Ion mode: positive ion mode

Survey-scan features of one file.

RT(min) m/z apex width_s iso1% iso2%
13.07 223.979 1.8e1 9 - -
13.08 140.995 3.5e1 7 - -
13.09 241.875 1.7e1 7 - -
13.10 143.961 5.0e1 21 - -
13.10 113.970 2.1e1 5 - -
13.11 747.377 5.2e1 5 - -
13.11 141.962 4.1e1 9 - -
13.11 841.425 1.6e1 4 - -
13.12 813.396 3.1e1 4 45 -
13.12 895.408 6.2e1 3 - -
13.12 812.404 5.0e1 3 - -
13.12 115.969 2.8e1 30 - -
13.12 840.434 2.2e1 4 - -
13.13 549.371 4.5e1 5 - -
13.13 897.428 2.5e1 3 - -
13.14 465.182 3.6e1 4 - -
13.14 813.396 3.1e1 4 - -
13.15 839.414 3.6e1 7 - -
13.15 113.018 2.9e1 18 - -
13.15 243.879 2.6e1 7 - -
13.15 375.230 1.4e1 3 - -
13.16 335.241 4.4e1 5 - -
13.16 145.955 2.1e1 4 - -
13.16 117.968 1.6e1 4 - -
13.17 839.435 3.4e1 5 - -
13.17 551.321 2.0e1 3 - -
13.17 100.014 1.3e1 6 - -
13.18 354.258 4.1e1 6 - -
13.18 113.969 2.2e1 12 - -
13.19 140.998 3.7e1 15 - -
13.21 110.024 2.4e1 5 - -
13.22 339.268 1.9e1 3 - -
13.22 870.409 1.9e1 5 - -
13.22 375.227 1.5e1 4 - -
13.23 869.417 5.2e1 6 - -
13.23 493.132 3.6e1 3 - -
13.23 158.969 2.4e1 4 - -
13.23 492.139 2.2e1 6 - -
13.23 925.328 1.7e1 3 - -
13.23 491.143 7.1e1 4 - -
